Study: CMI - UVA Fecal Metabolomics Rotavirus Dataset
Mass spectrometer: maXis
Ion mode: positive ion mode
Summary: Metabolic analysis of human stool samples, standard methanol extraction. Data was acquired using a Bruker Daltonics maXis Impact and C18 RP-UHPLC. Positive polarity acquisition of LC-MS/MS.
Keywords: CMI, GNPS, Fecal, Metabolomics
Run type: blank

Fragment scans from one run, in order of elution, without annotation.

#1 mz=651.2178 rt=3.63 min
111.046,"65" | 121.000,"71" | 149.020,"85" | 156.889,"58" | 157.023,"67" | 194.123,"54" | 197.019,"62" | 252.287,"71" | 258.913,"60" | 270.792,"60" | 288.922,"81" | 300.959,"80" | 306.829,"63" | 332.702,"71" | 337.052,"67" | 337.103,"999" | 337.744,"60" | 338.118,"109" | 339.115,"176" | 386.996,"58" | 433.160,"58" | 443.123,"60" | 450.964,"69" | 482.819,"67" | 497.126,"69" | 498.870,"63" | 577.337,"71" | 584.119,"58"

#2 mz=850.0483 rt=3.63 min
143.983,"57" | 185.952,"118" | 224.951,"70" | 227.922,"153" | 272.144,"64" | 277.958,"67" | 290.931,"69" | 297.988,"61" | 318.931,"57" | 319.927,"100" | 320.911,"57" | 332.997,"62" | 357.864,"65" | 376.897,"72" | 440.976,"78" | 451.947,"113" | 475.092,"56" | 543.971,"67" | 556.028,"62" | 559.074,"61" | 592.052,"59" | 624.842,"57" | 629.433,"81" | 675.974,"126" | 700.952,"62" | 755.074,"56" | 808.000,"999" | 809.043,"129"

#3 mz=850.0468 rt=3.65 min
126.094,"54" | 154.998,"97" | 164.959,"79" | 175.994,"100" | 183.953,"77" | 208.930,"49" | 219.021,"52" | 227.922,"63" | 245.936,"154" | 248.930,"58" | 262.996,"69" | 264.936,"51" | 268.926,"51" | 270.824,"49" | 299.928,"76" | 304.968,"54" | 312.005,"51" | 408.491,"51" | 435.368,"51" | 436.980,"55" | 521.195,"54" | 538.960,"52" | 563.962,"127" | 641.460,"56" | 676.007,"79" | 693.990,"66" | 808.003,"999" | 809.008,"218"

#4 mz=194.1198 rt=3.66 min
84.959,"115" | 98.987,"59" | 106.035,"84" | 107.052,"153" | 125.037,"95" | 129.958,"107" | 133.069,"82" | 134.993,"69" | 135.042,"130" | 138.070,"112" | 149.055,"59" | 152.083,"95" | 164.991,"69" | 167.998,"148" | 176.933,"89" | 179.103,"74" | 194.119,"999"

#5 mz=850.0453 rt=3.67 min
185.949,"59" | 211.920,"67" | 212.910,"72" | 227.928,"139" | 242.928,"54" | 245.939,"75" | 248.903,"58" | 319.920,"102" | 320.118,"74" | 321.899,"56" | 328.241,"75" | 335.199,"59" | 348.906,"74" | 359.946,"90" | 451.955,"101" | 543.961,"102" | 552.015,"58" | 574.971,"58" | 590.893,"61" | 607.191,"56" | 673.820,"62" | 675.976,"165" | 681.072,"66" | 703.010,"77" | 808.000,"999" | 809.006,"224" | 810.004,"56" | 850.057,"75"

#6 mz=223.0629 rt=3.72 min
105.033,"518" | 111.082,"481" | 113.964,"445" | 116.003,"337" | 131.001,"951" | 131.084,"421" | 134.973,"349" | 137.014,"842" | 141.959,"819" | 150.088,"349" | 152.025,"373" | 160.993,"457" | 162.868,"217" | 163.021,"277" | 163.115,"541" | 165.136,"554" | 167.021,"337" | 173.138,"229" | 177.953,"361" | 179.017,"686" | 190.127,"999" | 191.079,"457" | 199.014,"289" | 206.968,"614" | 209.016,"470" | 210.009,"313" | 211.013,"373" | 215.025,"337"

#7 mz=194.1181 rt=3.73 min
87.946,"154" | 90.063,"182" | 97.102,"136" | 105.064,"112" | 107.050,"101" | 107.084,"108" | 108.054,"98" | 109.064,"115" | 120.084,"94" | 123.115,"91" | 125.961,"143" | 130.998,"91" | 133.033,"175" | 135.042,"230" | 136.047,"164" | 138.068,"119" | 144.986,"147" | 148.996,"126" | 153.942,"161" | 164.982,"157" | 165.011,"335" | 165.102,"91" | 189.002,"115" | 194.121,"999"

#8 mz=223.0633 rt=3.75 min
81.072,"362" | 106.042,"362" | 111.985,"186" | 115.039,"401" | 120.916,"284" | 126.976,"264" | 131.001,"382" | 153.069,"323" | 157.013,"157" | 158.973,"353" | 162.093,"450" | 164.988,"323" | 165.142,"999" | 171.006,"333" | 179.032,"206" | 179.069,"176" | 190.997,"333" | 191.998,"264" | 192.903,"176" | 194.039,"323" | 204.149,"284" | 207.036,"353" | 208.033,"215" | 209.003,"313"

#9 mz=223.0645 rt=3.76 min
105.031,"614" | 106.037,"442" | 111.118,"757" | 115.038,"400" | 118.944,"557" | 118.992,"300" | 121.068,"657" | 130.997,"642" | 149.014,"328" | 150.974,"328" | 157.066,"414" | 158.026,"442" | 163.983,"314" | 165.137,"457" | 183.144,"442" | 183.954,"328" | 188.963,"514" | 189.042,"357" | 191.001,"485" | 192.001,"328" | 196.154,"514" | 197.064,"528" | 204.053,"599" | 205.021,"485" | 207.031,"999" | 209.009,"642" | 213.034,"842" | 215.025,"357"

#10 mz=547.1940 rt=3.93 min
120.942,"72" | 135.973,"101" | 147.001,"103" | 149.013,"72" | 167.020,"63" | 197.015,"70" | 199.874,"61" | 233.075,"247" | 241.126,"74" | 250.914,"70" | 253.010,"72" | 264.000,"87" | 268.131,"65" | 283.015,"78" | 305.125,"116" | 307.768,"68" | 332.856,"65" | 336.896,"70" | 337.107,"999" | 338.107,"72" | 377.102,"82" | 378.942,"65" | 403.019,"93" | 440.477,"74" | 457.999,"91" | 492.914,"89" | 500.374,"82" | 503.999,"87"

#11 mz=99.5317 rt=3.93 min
74.974,"193" | 79.019,"806" | 79.997,"210" | 82.997,"298" | 83.058,"61" | 85.026,"166" | 87.006,"204" | 88.024,"574" | 88.123,"160" | 88.988,"298" | 89.999,"265" | 96.009,"999" | 97.012,"237" | 97.032,"243" | 98.007,"243"

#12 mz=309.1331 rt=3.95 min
82.949,"68" | 95.015,"70" | 107.051,"90" | 121.103,"74" | 130.889,"98" | 137.087,"62" | 140.058,"78" | 141.960,"59" | 147.117,"78" | 151.110,"80" | 161.134,"53" | 162.971,"59" | 197.115,"64" | 197.910,"64" | 201.003,"66" | 203.014,"60" | 209.078,"86" | 211.977,"111" | 213.010,"70" | 227.004,"80" | 239.052,"70" | 250.971,"76" | 251.994,"60" | 265.100,"60" | 281.095,"60" | 297.028,"60" | 307.163,"70" | 309.132,"999"

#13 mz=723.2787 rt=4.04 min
337.105,"121" | 409.165,"999" | 410.167,"193" | 411.172,"44"

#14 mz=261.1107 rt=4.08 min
93.069,"150" | 101.060,"80" | 112.991,"130" | 131.001,"83" | 135.020,"58" | 136.959,"78" | 140.985,"58" | 155.037,"80" | 161.102,"80" | 169.122,"83" | 173.015,"86" | 175.029,"67" | 189.030,"122" | 191.022,"105" | 193.051,"80" | 195.969,"50" | 200.993,"89" | 206.048,"125" | 206.077,"92" | 207.168,"92" | 211.012,"89" | 212.015,"67" | 214.126,"67" | 224.059,"64" | 232.069,"119" | 245.030,"172" | 259.278,"92" | 261.113,"999"

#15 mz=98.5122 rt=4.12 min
76.018,"462" | 79.017,"377" | 82.995,"443" | 87.003,"302" | 88.009,"584" | 88.023,"396" | 89.002,"396" | 96.008,"999" | 97.009,"707"

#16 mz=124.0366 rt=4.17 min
79.052,"426" | 81.071,"353" | 84.961,"485" | 91.056,"441" | 93.019,"558" | 95.048,"441" | 99.945,"220" | 105.035,"411" | 106.029,"264" | 110.980,"441" | 112.028,"999" | 121.020,"558"

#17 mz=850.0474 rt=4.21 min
129.937,"109" | 139.014,"109" | 149.943,"86" | 151.943,"112" | 160.122,"88" | 206.991,"99" | 223.935,"93" | 227.925,"197" | 228.910,"148" | 245.939,"221" | 246.926,"104" | 248.919,"148" | 260.939,"101" | 269.014,"153" | 287.989,"88" | 319.933,"114" | 326.022,"99" | 373.139,"150" | 397.241,"119" | 424.970,"106" | 431.949,"109" | 451.953,"119" | 675.974,"246" | 721.808,"96" | 808.005,"999" | 808.998,"213" | 810.007,"106" | 836.890,"164"

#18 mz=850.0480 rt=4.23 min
122.022,"63" | 139.987,"56" | 207.922,"68" | 212.915,"120" | 227.931,"86" | 238.957,"125" | 241.946,"64" | 245.936,"107" | 246.921,"120" | 250.909,"58" | 302.109,"56" | 320.919,"56" | 354.906,"66" | 368.858,"63" | 385.771,"73" | 391.934,"68" | 409.002,"140" | 426.032,"63" | 447.003,"61" | 491.057,"66" | 592.032,"56" | 655.984,"74" | 675.972,"125" | 764.899,"84" | 807.923,"120" | 807.994,"999" | 809.005,"208" | 810.023,"61"

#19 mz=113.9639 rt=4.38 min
87.026,"125" | 90.947,"352" | 95.021,"85" | 100.944,"122" | 109.013,"125" | 113.965,"999"

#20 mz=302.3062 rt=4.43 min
82.870,"77" | 88.078,"109" | 99.085,"52" | 102.090,"109" | 112.989,"72" | 130.964,"50" | 137.096,"44" | 142.995,"50" | 145.105,"50" | 175.029,"83" | 184.007,"52" | 201.043,"48" | 217.072,"114" | 219.134,"81" | 237.147,"83" | 243.096,"48" | 257.030,"85" | 259.285,"79" | 265.224,"33" | 284.304,"135" | 285.304,"77" | 302.309,"999"

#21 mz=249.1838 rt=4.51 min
83.049,"73" | 85.065,"150" | 87.034,"40" | 90.897,"104" | 99.046,"101" | 120.051,"98" | 128.986,"89" | 149.062,"101" | 155.973,"73" | 161.004,"128" | 163.152,"70" | 165.115,"86" | 177.009,"128" | 179.007,"55" | 181.085,"92" | 186.935,"113" | 187.004,"92" | 192.944,"73" | 199.043,"58" | 201.114,"92" | 203.021,"61" | 218.074,"95" | 221.007,"107" | 223.769,"55" | 229.046,"95" | 243.072,"89" | 249.186,"999"

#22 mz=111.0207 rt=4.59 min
78.001,"174" | 79.016,"149" | 87.003,"999" | 88.004,"475" | 88.023,"219" | 92.013,"158" | 93.021,"161" | 96.009,"490" | 96.058,"82" | 96.855,"55" | 97.009,"539" | 97.030,"131" | 97.992,"91" | 98.010,"107" | 105.017,"265" | 106.016,"432" | 107.015,"140" | 108.874,"37" | 109.029,"152"

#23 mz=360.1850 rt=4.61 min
95.015,"98" | 105.034,"303" | 106.033,"91" | 114.949,"78" | 117.035,"82" | 125.023,"74" | 145.051,"76" | 160.991,"85" | 163.074,"999" | 164.079,"134" | 165.025,"85" | 180.021,"69" | 184.943,"62" | 187.996,"76" | 192.911,"78" | 208.034,"114" | 209.156,"78" | 233.077,"74" | 237.985,"105" | 254.798,"94" | 257.018,"118" | 262.919,"100" | 263.975,"103" | 270.080,"78" | 288.929,"69" | 309.258,"65" | 313.017,"94" | 357.015,"67"

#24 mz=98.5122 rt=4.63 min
77.998,"93" | 79.001,"310" | 81.937,"193" | 82.064,"228" | 85.987,"210" | 87.004,"765" | 92.960,"164" | 96.007,"999" | 96.034,"234" | 97.006,"280"

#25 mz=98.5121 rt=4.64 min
76.017,"197" | 78.000,"266" | 87.005,"648" | 88.024,"202" | 96.009,"999"

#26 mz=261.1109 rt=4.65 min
84.960,"42" | 105.036,"92" | 131.002,"78" | 140.990,"78" | 149.014,"75" | 151.077,"63" | 155.107,"106" | 165.091,"68" | 169.143,"186" | 174.065,"78" | 177.039,"61" | 179.002,"92" | 186.985,"56" | 191.024,"82" | 205.035,"136" | 207.130,"78" | 215.024,"71" | 228.979,"82" | 238.897,"73" | 243.163,"66" | 261.115,"999"

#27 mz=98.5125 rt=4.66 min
81.987,"53" | 87.002,"732" | 96.009,"999" | 96.104,"164"

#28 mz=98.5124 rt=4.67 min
88.024,"290" | 94.027,"137" | 95.032,"350" | 96.009,"999"

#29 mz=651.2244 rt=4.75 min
115.057,"49" | 115.961,"58" | 197.085,"63" | 224.900,"57" | 239.134,"51" | 252.901,"55" | 274.957,"48" | 274.981,"55" | 322.895,"52" | 324.952,"73" | 337.107,"999" | 337.662,"48" | 338.110,"166" | 367.389,"76" | 375.802,"102" | 378.104,"60" | 393.878,"52" | 426.281,"51" | 459.729,"48" | 471.856,"54" | 487.550,"49" | 488.106,"48" | 533.428,"49" | 540.085,"57" | 550.732,"46" | 553.823,"67" | 573.918,"51" | 649.339,"51"

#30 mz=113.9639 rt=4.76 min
87.053,"88" | 91.073,"176" | 97.993,"139" | 100.941,"76" | 104.012,"222" | 108.011,"147" | 108.957,"227" | 113.965,"999"
